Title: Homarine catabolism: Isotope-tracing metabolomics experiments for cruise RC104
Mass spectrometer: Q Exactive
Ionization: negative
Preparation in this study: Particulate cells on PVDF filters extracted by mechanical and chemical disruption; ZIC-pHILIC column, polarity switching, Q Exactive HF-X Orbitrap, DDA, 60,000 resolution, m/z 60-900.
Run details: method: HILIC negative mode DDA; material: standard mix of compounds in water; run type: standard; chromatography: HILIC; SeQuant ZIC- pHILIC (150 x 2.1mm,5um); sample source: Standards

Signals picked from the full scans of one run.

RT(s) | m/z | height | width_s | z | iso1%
1312 | 208.4488 | 1.3e4 | 7 | - | -
1313 | 61.1153 | 2.9e4 | 25 | - | -
1313 | 105.9348 | 1.7e4 | 30 | - | -
1313 | 164.0569 | 1.5e4 | 17 | - | -
1313 | 137.0710 | 1.3e4 | 13 | - | -
1313 | 143.0452 | 1.3e4 | 8 | - | -
1313 | 99.0438 | 1.2e4 | 10 | - | -
1315 | 215.0823 | 1.4e4 | 26 | - | -
1316 | 212.0167 | 2.8e4 | 29 | - | -
1316 | 310.8979 | 1.5e4 | 48 | - | -
1316 | 199.1697 | 1.3e4 | 20 | - | -
1316 | 151.0696 | 1.2e4 | 13 | - | -
1318 | 89.9796 | 1.3e4 | 20 | - | -
1318 | 192.0772 | 1.2e4 | 13 | - | -
1318 | 211.7870 | 1.2e4 | 12 | - | -
1319 | 121.0283 | 4.0e4 | 42 | - | -
1319 | 158.0162 | 1.4e4 | 18 | - | -
1319 | 96.0316 | 1.4e4 | 26 | - | -
1319 | 124.0393 | 1.3e4 | 22 | - | -
1319 | 185.0462 | 1.2e4 | 33 | - | -
1319 | 82.0479 | 1.2e4 | 9 | - | -
1319 | 142.0611 | 1.1e4 | 13 | - | -
1320 | 250.9222 | 1.9e4 | 18 | - | -
1320 | 206.1624 | 1.9e4 | 14 | - | -
1320 | 254.4247 | 1.2e4 | 5 | - | -
1322 | 245.9137 | 1.4e4 | 9 | - | -
1322 | 226.0729 | 1.3e4 | 12 | - | -
1322 | 96.9836 | 1.2e4 | 12 | - | -
1322 | 211.0667 | 1.2e4 | 30 | - | -
1322 | 276.9423 | 1.0e4 | 15 | - | -
1324 | 225.0889 | 1.5e4 | 55 | - | -
1324 | 215.9932 | 1.5e4 | 40 | - | -
1324 | 229.0842 | 1.2e4 | 17 | - | -
1324 | 220.9160 | 1.2e4 | 12 | - | -
1324 | 246.0995 | 1.1e4 | 12 | - | -
1326 | 264.4122 | 1.9e4 | 51 | - | -
1326 | 61.0037 | 1.8e4 | 76 | - | -
1326 | 249.9661 | 1.7e4 | 13 | - | -
1326 | 102.0184 | 1.5e4 | 32 | - | -
1326 | 267.9024 | 1.3e4 | 9 | - | -
1326 | 348.8809 | 1.3e4 | 14 | - | -
1326 | 189.0411 | 1.2e4 | 12 | - | -
1326 | 153.0660 | 1.2e4 | 15 | - | -
1327 | 131.9969 | 1.6e4 | 17 | - | -
1327 | 274.9090 | 1.5e4 | 15 | - | -
1327 | 124.0586 | 1.1e4 | 8 | - | -
1328 | 106.0479 | 1.9e4 | 31 | - | -
1328 | 135.0383 | 1.6e4 | 39 | - | -
1328 | 96.0191 | 1.5e4 | 17 | - | -
1328 | 143.0452 | 1.4e4 | 20 | - | -
1328 | 131.0434 | 1.2e4 | 21 | - | -
1328 | 356.8943 | 1.1e4 | 9 | - | -
1329 | 196.0624 | 2.2e4 | 19 | - | -
1329 | 230.1044 | 2.0e4 | 18 | - | -
1329 | 243.0997 | 2.0e4 | 13 | - | -
1329 | 230.9544 | 1.5e4 | 35 | - | -
1329 | 172.0509 | 1.4e4 | 41 | - | -
1329 | 194.9694 | 1.4e4 | 14 | - | -
1329 | 235.1210 | 1.3e4 | 15 | - | -
1330 | 176.0571 | 2.1e4 | 50 | - | -
1330 | 136.0142 | 1.7e4 | 36 | - | -
1330 | 117.0909 | 1.2e4 | 18 | - | -
1332 | 107.0368 | 2.7e4 | 46 | - | -
1332 | 108.0272 | 1.5e4 | 14 | - | -
1332 | 82.0479 | 1.1e4 | 8 | - | -
1333 | 157.0108 | 2.0e4 | 14 | - | -
1333 | 98.9478 | 1.7e4 | 16 | - | -
1333 | 199.0621 | 1.7e4 | 36 | - | -
1333 | 219.0884 | 1.6e4 | 14 | - | -
1333 | 290.9222 | 1.4e4 | 8 | - | -
1335 | 174.0777 | 2.8e4 | 13 | - | -
1335 | 103.0389 | 1.7e4 | 11 | - | -
1335 | 199.0731 | 1.5e4 | 9 | - | -
1335 | 207.0884 | 1.4e4 | 19 | - | -
1335 | 137.0710 | 1.4e4 | 13 | - | -
1335 | 259.0951 | 1.3e4 | 11 | - | -
1335 | 103.0137 | 1.3e4 | 17 | - | -
1335 | 242.1047 | 1.3e4 | 9 | - | -
1335 | 181.0724 | 1.1e4 | 11 | - | -
1336 | 119.0351 | 2.5e4 | 12 | - | -
1336 | 61.0365 | 1.8e4 | 14 | - | -
1336 | 112.0028 | 1.6e4 | 30 | - | -
1336 | 106.0479 | 1.6e4 | 20 | - | -
1336 | 146.0466 | 1.5e4 | 20 | - | -
1336 | 155.0355 | 1.3e4 | 13 | - | -
1337 | 147.0190 | 1.4e4 | 23 | - | -
1337 | 126.0550 | 1.1e4 | 19 | - | -
1337 | 232.9645 | 1.1e4 | 9 | - | -
1337 | 216.0769 | 1.1e4 | 15 | - | -
1339 | 93.0445 | 2.0e4 | 12 | - | -
1339 | 215.0823 | 2.0e4 | 18 | - | -
1339 | 261.9132 | 1.7e4 | 24 | - | -
1339 | 132.0386 | 1.3e4 | 10 | - | -
1339 | 134.9875 | 1.1e4 | 9 | - | -
1340 | 160.9485 | 1.4e4 | 16 | - | -
1340 | 215.0676 | 1.3e4 | 11 | - | -
1342 | 245.9137 | 1.3e4 | 6 | - | -
1342 | 251.9208 | 1.1e4 | 16 | - | -
1343 | 157.1225 | 4.6e4 | 61 | - | -
1343 | 211.2799 | 4.3e4 | 8 | - | -
1343 | 250.9221 | 2.2e4 | 32 | - | -
1343 | 199.9376 | 1.3e4 | 14 | - | -
1343 | 212.3619 | 9.8e3 | 13 | - | -
1345 | 157.0107 | 2.1e4 | 5 | - | -
1345 | 220.9442 | 1.6e4 | 14 | - | -
1345 | 318.8862 | 1.6e4 | 27 | - | -
1345 | 250.9630 | 1.5e4 | 33 | - | -
1345 | 158.9555 | 1.2e4 | 21 | - | -
1345 | 340.9164 | 1.1e4 | 12 | - | -
1346 | 262.9016 | 1.3e4 | 25 | - | -
1346 | 347.8815 | 1.1e4 | 25 | - | -
1346 | 116.0786 | 1.1e4 | 30 | - | -
1348 | 218.0681 | 2.1e4 | 33 | - | -
1348 | 61.0043 | 2.0e4 | 25 | - | -
1348 | 229.9151 | 1.5e4 | 8 | - | -
1348 | 164.0569 | 1.5e4 | 32 | - | -
1348 | 123.0665 | 1.5e4 | 35 | - | -
1348 | 246.0996 | 1.4e4 | 17 | - | -
1348 | 112.9981 | 1.4e4 | 16 | - | -
1349 | 212.0172 | 3.3e4 | 33 | - | -
1349 | 212.2385 | 2.7e4 | 15 | - | -
1349 | 146.0965 | 1.6e4 | 169 | - | -
1349 | 274.9447 | 1.6e4 | 22 | - | -
1350 | 96.9836 | 1.1e4 | 11 | - | -
1352 | 107.0367 | 3.3e4 | 17 | - | -
1352 | 212.1316 | 2.7e4 | 62 | - | -
1352 | 157.0105 | 2.4e4 | 11 | - | -
1352 | 225.0890 | 2.3e4 | 48 | - | -
1352 | 114.9851 | 2.2e4 | 99 | - | -
1352 | 82.0479 | 1.3e4 | 16 | - | -
1352 | 209.0675 | 1.2e4 | 15 | - | -
1353 | 61.0256 | 2.1e4 | 22 | - | -
1353 | 261.9133 | 1.9e4 | 17 | - | -
1353 | 126.0186 | 1.8e4 | 80 | - | -
1353 | 243.0997 | 1.8e4 | 15 | - | -
1353 | 264.4123 | 1.8e4 | 18 | - | -
1353 | 172.0701 | 1.6e4 | 12 | - | -
1353 | 160.0701 | 1.5e4 | 29 | - | -
1353 | 170.0563 | 1.4e4 | 7 | - | -
1354 | 300.9239 | 1.5e4 | 15 | - | -
1354 | 220.0836 | 1.2e4 | 12 | - | -
1356 | 124.0589 | 1.6e4 | 17 | - | -
1356 | 212.1232 | 1.5e4 | 67 | - | -
1356 | 156.9075 | 1.4e4 | 25 | - | -
1357 | 212.2361 | 4.6e4 | 20 | - | -
1357 | 93.0001 | 1.5e4 | 30 | - | -
1357 | 238.9484 | 1.5e4 | 47 | - | -
1357 | 249.9660 | 1.4e4 | 16 | - | -
1358 | 211.9119 | 6.2e4 | 17 | - | -
1358 | 61.0360 | 4.4e4 | 13 | - | -
1358 | 211.2798 | 4.1e4 | 21 | - | -
1358 | 212.0174 | 3.1e4 | 66 | - | -
1358 | 99.0439 | 1.1e4 | 20 | - | -
1360 | 112.0140 | 2.2e4 | 29 | - | -
1360 | 316.9015 | 1.6e4 | 8 | - | -
1360 | 170.0463 | 1.4e4 | 9 | - | -
1360 | 164.0651 | 1.3e4 | 21 | - | -
1360 | 147.0190 | 1.2e4 | 8 | - | -
1360 | 232.9520 | 1.0e4 | 7 | - | -
1361 | 124.0393 | 1.3e4 | 38 | - | -
1362 | 152.0820 | 1.8e4 | 14 | - | -
1362 | 251.4224 | 1.8e4 | 9 | - | -
1362 | 178.0726 | 1.4e4 | 9 | - | -
1362 | 196.9459 | 9.9e3 | 6 | - | -
1362 | 188.0822 | 9.8e3 | 8 | - | -
1363 | 118.0079 | 3.2e4 | 69 | - | -
1364 | 157.0106 | 2.0e4 | 22 | - | -
1364 | 108.0321 | 1.8e4 | 10 | - | -
1364 | 300.9238 | 1.5e4 | 15 | - | -
1364 | 215.9933 | 1.4e4 | 30 | - | -
1366 | 255.0999 | 1.3e4 | 23 | - | -
1367 | 185.0462 | 1.5e4 | 24 | - | -
1368 | 139.0615 | 2.2e4 | 20 | - | -
1368 | 119.0433 | 1.2e4 | 12 | - | -
1368 | 131.0436 | 1.0e4 | 14 | - | -
1370 | 107.0368 | 2.9e4 | 18 | - | -
1370 | 61.0037 | 2.5e4 | 50 | - | -
1370 | 126.0662 | 1.6e4 | 13 | - | -
1370 | 132.0386 | 1.5e4 | 15 | - | -
1370 | 82.0479 | 1.5e4 | 9 | - | -
1370 | 146.0463 | 1.3e4 | 23 | - | -
1370 | 220.0836 | 1.1e4 | 12 | - | -
1371 | 212.2382 | 3.5e4 | 15 | - | -
1371 | 227.0575 | 1.6e4 | 68 | - | -
1371 | 212.0258 | 1.6e4 | 195 | - | -
1371 | 211.9387 | 1.2e4 | 8 | - | -
1373 | 212.1322 | 2.9e4 | 10 | - | -
1373 | 93.0275 | 2.0e4 | 11 | - | -
1373 | 254.9128 | 2.0e4 | 48 | - | -
1373 | 178.0726 | 1.9e4 | 15 | - | -
1373 | 112.9981 | 1.7e4 | 9 | - | -
1373 | 179.9414 | 1.5e4 | 13 | - | -
1373 | 158.0159 | 1.4e4 | 9 | - | -
1373 | 124.0586 | 1.1e4 | 9 | - | -
1374 | 319.3868 | 2.3e4 | 13 | - | -
1374 | 215.0822 | 1.9e4 | 33 | - | -
1374 | 257.9474 | 1.5e4 | 6 | - | -
1375 | 109.0759 | 1.9e4 | 31 | - | -
1375 | 109.0144 | 1.0e4 | 15 | - | -
1376 | 160.0700 | 1.1e4 | 11 | - | -
